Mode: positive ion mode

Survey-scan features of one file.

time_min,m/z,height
0.11,130.969,5.7e1
0.28,186.960,4.1e1
0.30,113.963,4.3e1
0.68,146.168,5.4e1
0.70,202.976,7.7e1
0.70,639.882,7.3e1
0.70,201.978,7.0e1
0.71,110.003,7.7e2
0.71,223.990,3.4e2
0.71,254.944,3.1e2
0.71,213.918,2.7e2
0.71,112.008,2.6e2
0.71,200.975,1.9e2
0.71,671.840,1.3e2
0.71,255.945,1.3e2
0.71,112.970,1.3e2
0.71,382.932,9.8e1
0.71,299.904,9.2e1
0.71,444.831,8.8e1
0.71,268.950,8.4e1
0.71,701.792,7.1e1
0.71,384.930,6.2e1
0.71,301.906,5.1e1
0.71,100.026,4.6e1
0.71,330.857,4.5e1
0.71,643.864,4.5e1
0.71,674.812,4.4e1
0.71,703.783,4.3e1
0.72,140.962,3.8e2
0.72,111.010,2.7e2
0.72,182.965,2.0e2
0.72,128.022,1.4e2
0.72,225.989,1.4e2
0.72,151.038,1.3e2
0.72,224.993,1.2e2
0.72,214.918,1.2e2
0.72,231.927,1.1e2
0.72,638.884,8.4e1
0.72,183.966,7.3e1
0.72,256.945,7.2e1
0.72,300.904,6.5e1
0.72,673.828,6.2e1
0.72,285.899,5.6e1
0.72,270.946,4.6e1
0.72,232.928,4.2e1
0.73,114.990,1.1e2
0.77,1039.512,5.8e1
0.78,526.760,2.0e2
0.78,528.759,1.0e2
0.78,1552.264,6.9e1
0.78,998.543,6.0e1
0.78,1292.391,5.1e1
0.78,1082.502,4.6e1
0.79,716.615,3.2e2
0.79,712.655,2.2e2
0.79,962.541,2.1e2
0.79,1048.508,1.9e2
0.79,1132.462,1.7e2
0.79,1050.499,1.4e2
0.79,1130.466,1.4e2
0.79,1216.424,1.2e2
0.79,274.878,1.1e2
0.79,1300.385,1.0e2
0.79,1304.366,1.0e2
0.79,1298.377,9.9e1
0.79,1388.322,9.5e1
0.79,882.575,9.2e1
0.79,610.727,7.8e1
0.79,1302.381,7.7e1
0.79,1638.246,5.3e1
0.79,923.554,4.8e1
0.79,1513.287,4.4e1
0.79,290.847,2.9e3
0.79,206.882,1.7e3
0.79,542.731,1.6e3
0.79,122.924,9.3e2
0.79,544.730,8.6e2
0.79,710.657,2.9e2
0.79,794.618,2.8e2
0.79,878.579,2.6e2
0.79,964.540,2.5e2
0.79,800.583,2.2e2
0.79,880.581,2.2e2
0.79,212.847,2.2e2
0.79,546.733,2.2e2
0.79,374.813,2.1e2
0.79,124.925,2.0e2
0.79,796.618,1.9e2
0.79,442.801,1.2e2
0.79,1258.392,8.3e1
0.79,714.658,8.0e1
0.79,778.644,8.0e1
0.79,1044.482,6.8e1
0.79,1172.425,6.2e1
0.79,444.797,5.7e1
0.79,1198.437,4.7e1
0.80,786.594,7.9e1
0.82,112.897,2.5e2
0.83,105.113,7.5e1
0.84,174.895,1.2e2
0.84,305.139,1.1e2
0.84,134.046,8.3e1
0.85,130.048,4.6e2
0.85,102.055,1.3e2
0.85,120.067,5.0e1
0.86,148.059,6.1e2
0.86,104.071,1.4e2
0.87,147.077,2.7e2
0.87,215.020,1.2e2
0.90,455.119,5.1e2
0.90,138.055,2.6e2
0.90,381.083,2.5e2
0.92,263.018,4.9e2
0.92,116.070,3.2e2
0.92,265.017,8.0e1
0.93,503.214,9.1e1
0.93,666.191,5.6e1
0.94,543.133,9.8e2
0.94,325.114,8.0e2
0.94,383.082,7.0e2
0.94,335.066,3.9e2
0.94,343.128,3.4e2
0.94,490.181,3.1e2
0.94,145.051,2.4e2
0.94,505.179,2.1e2
0.94,163.061,1.4e2
0.94,361.140,1.3e2
0.94,489.196,1.1e2
0.94,1209.360,6.8e1
0.94,868.261,6.3e1
0.94,462.183,5.5e1
0.94,261.042,4.9e1
0.95,348.073,5.8e2
0.95,276.122,4.8e2
0.95,127.039,3.6e2
0.95,490.185,2.1e2
0.95,277.113,1.6e2
0.95,259.086,5.4e1
0.95,686.243,4.4e1
0.96,712.195,9.8e1
0.96,1407.448,9.4e1
0.96,1408.433,6.6e1
0.96,279.050,6.3e1
0.96,1750.044,4.4e1
0.96,381.068,2.9e3
0.96,382.083,8.0e2
0.96,723.201,4.1e2
0.96,738.161,2.3e2
0.96,1065.316,1.9e2
0.96,365.109,1.7e2
0.96,476.163,1.3e2
0.96,384.083,1.3e2
0.96,576.096,8.1e1
0.96,514.128,7.0e1
0.96,783.202,5.1e1
0.96,448.169,5.1e1
0.96,542.142,4.2e1
0.97,738.153,1.9e2
0.97,673.184,5.9e1
0.97,134.046,4.7e1
0.98,396.041,1.0e2
0.98,837.140,6.3e1
0.98,275.997,6.2e1
0.98,776.116,6.1e1
0.98,775.137,4.2e1
0.99,396.037,9.4e1
1.00,517.010,5.7e1
1.00,837.130,5.5e1
1.01,118.087,8.3e1
1.01,460.204,7.6e1
1.05,275.993,6.5e1
1.05,185.009,5.1e1
1.12,277.031,7.2e1
1.15,276.121,6.5e1
1.17,276.125,6.8e1
1.23,277.107,5.2e1
1.29,118.088,9.2e1
1.30,348.070,7.1e2
1.30,277.035,1.2e2
1.30,484.120,9.5e1
1.31,364.068,4.7e1
1.32,161.094,7.5e1
1.33,185.010,1.5e2
1.39,141.963,4.9e1
1.41,150.061,1.1e2
1.41,277.032,4.7e1
1.42,133.033,6.7e1
1.48,169.014,1.1e2
1.48,242.992,1.0e2
1.53,437.978,9.9e1
1.54,393.984,1.2e2
1.55,129.020,9.4e1
1.55,139.005,8.7e1
1.67,228.968,5.6e1
1.68,337.092,1.7e2
1.73,141.961,6.5e1
1.79,322.085,4.1e2
1.79,643.170,2.9e2
1.79,130.051,1.3e2
1.79,190.073,5.5e1
1.79,645.178,4.8e1
1.80,330.063,1.1e2
1.80,514.125,8.0e1
1.80,696.085,4.8e1
1.82,332.137,1.8e2
1.84,113.036,1.2e2
1.87,165.055,2.9e2
1.87,136.077,1.5e2
1.88,182.080,4.7e2
1.88,307.084,2.3e2
1.88,613.162,1.1e2
1.88,408.005,1.1e2
1.88,183.088,6.4e1
1.88,484.116,4.6e1
1.89,346.060,1.2e2
1.89,101.024,1.2e2
1.89,113.966,4.6e1
1.89,217.957,4.2e1
1.91,247.131,4.1e1
1.92,170.047,5.9e1
1.95,348.075,2.0e2
1.96,132.102,2.2e2
1.98,269.110,4.4e2
1.98,136.062,2.9e2
2.05,132.101,3.9e2
2.05,152.058,1.8e2
2.05,284.101,9.3e1
2.10,113.964,4.4e1
2.11,346.115,5.5e1
2.11,113.968,4.9e1
2.12,334.161,4.7e1
2.17,229.156,6.1e1
2.18,261.147,5.7e1
2.30,128.954,5.2e1
2.44,130.969,5.8e1
2.55,120.080,3.9e2
2.55,167.091,9.7e1
2.55,121.087,6.5e1
2.64,384.115,2.4e2
2.65,370.005,6.4e1
2.66,195.126,6.6e1
2.71,220.120,2.6e2
2.71,186.957,4.4e1
2.78,219.053,1.1e2
2.82,141.962,4.9e1
2.85,233.151,5.4e1
2.93,474.176,2.5e2
3.03,239.152,6.9e1
3.04,298.101,5.7e1
3.05,501.132,7.3e1
3.05,141.961,5.0e1
3.09,235.147,6.1e1
3.10,229.160,4.6e1
3.11,757.181,4.8e1
3.14,448.197,3.8e2
3.15,700.156,5.9e1
3.17,130.968,6.7e1
3.20,188.071,3.1e2
3.20,205.098,1.5e2
3.24,307.174,5.6e1
3.25,186.961,4.6e1
3.26,561.247,1.4e2
3.31,338.088,5.6e1
3.35,231.173,1.1e2
3.37,599.160,4.3e1
3.47,128.954,5.8e1
3.48,186.958,4.1e1
3.50,611.166,6.4e1
3.50,141.963,4.8e1
3.52,130.969,6.2e1
3.59,693.079,5.4e1
3.60,582.155,1.7e3
3.60,1161.294,1.6e2
3.60,580.141,1.1e2
3.60,563.139,8.3e1
3.60,607.601,7.1e1
3.60,1214.214,6.8e1
3.60,634.059,6.0e1
3.60,681.074,4.7e1
3.61,613.135,1.1e2
3.61,579.128,7.1e1
3.64,436.177,6.9e1
3.64,177.056,5.6e1
3.71,743.206,4.9e1
3.75,186.960,4.9e1
3.79,634.063,8.6e1
3.79,597.153,5.8e1
3.79,585.580,4.2e1
3.80,582.156,3.3e3
3.80,1161.298,2.8e2
3.80,580.145,2.1e2
3.80,613.148,1.8e2
3.80,1214.205,1.4e2
3.80,563.141,1.3e2
3.80,1742.446,1.2e2
3.80,608.107,1.2e2
3.80,582.683,8.6e1
3.80,680.070,8.6e1
3.80,607.607,7.9e1
3.80,583.344,6.4e1
3.81,614.140,6.0e1
3.84,727.204,6.8e1
3.86,581.147,4.7e3
3.86,1161.295,1.2e2
3.86,579.144,7.3e1
3.86,635.073,6.8e1
3.87,565.152,4.1e3
3.87,1199.221,4.9e1
3.88,547.147,1.1e2
3.88,1146.312,5.2e1
3.88,587.144,4.1e1
3.92,665.082,5.0e1
3.92,611.160,2.0e3
3.93,515.143,7.2e1
3.96,141.963,4.1e1
3.97,727.210,1.1e2
3.97,757.227,4.4e1
4.00,595.167,9.1e2
4.00,337.061,7.8e1
4.05,1184.235,7.7e1
4.05,245.187,7.6e1
4.05,665.078,6.9e1
4.06,566.160,3.8e3
4.06,547.147,2.6e2
4.06,1129.308,2.3e2
4.06,1693.450,1.6e2
4.06,618.070,1.1e2
4.06,1747.375,7.9e1
4.06,567.497,7.1e1
4.08,339.064,1.7e3
4.08,340.074,4.4e2
4.09,611.160,1.0e2
4.10,437.992,7.7e1
4.12,449.108,1.0e3
4.15,547.145,1.4e2
4.15,618.070,9.2e1
4.15,592.110,6.8e1
4.15,587.133,5.5e1
4.15,1184.226,4.4e1
4.16,566.160,2.0e3
4.16,1182.217,7.2e1
4.16,664.085,6.2e1
4.16,548.156,4.9e1
4.16,330.551,4.8e1
4.21,595.165,2.6e3
4.21,339.077,5.0e1
4.25,236.183,3.4e2
4.28,1242.239,8.4e1
4.28,529.051,4.7e1
4.29,596.172,1.8e3
4.29,648.080,1.8e2
4.29,649.084,1.4e2
4.29,433.118,1.2e2
4.29,651.089,4.3e1
4.34,480.225,3.3e2
4.34,128.954,5.9e1
4.35,130.968,5.9e1
4.38,565.152,1.4e2
4.38,179.074,1.0e2
4.39,757.199,3.0e2
4.39,426.029,4.4e1
4.40,484.240,4.8e1
4.41,626.183,3.6e3
4.41,787.211,1.6e3
4.41,678.090,2.4e2
4.41,1302.269,1.4e2
4.41,463.126,1.4e2
4.42,679.094,1.9e2
4.42,647.163,5.8e1
4.45,535.147,3.5e2
4.46,480.224,2.9e2
4.50,482.241,2.0e2
4.51,801.225,1.2e2
4.51,128.953,5.6e1
4.52,683.147,2.6e2
4.53,596.165,6.3e1
4.53,130.970,5.3e1
4.55,113.966,6.5e1
4.56,433.118,1.8e2
4.58,579.171,7.1e1
4.58,609.184,5.3e1
4.59,787.209,2.1e2
4.60,186.960,4.5e1
4.64,339.075,1.6e2
4.64,593.149,8.7e1
4.64,669.167,8.3e1
4.68,147.045,6.4e1
4.71,463.124,6.6e2
4.72,113.967,6.3e1
4.73,449.109,5.9e2
4.74,577.167,4.6e1
4.79,141.961,4.4e1
4.84,855.141,1.8e2
4.85,802.229,5.5e3
4.85,854.143,1.4e2
4.85,1602.463,1.0e2
4.85,1654.351,6.5e1
4.85,428.074,6.0e1
4.85,815.201,5.0e1
4.85,678.089,5.0e1
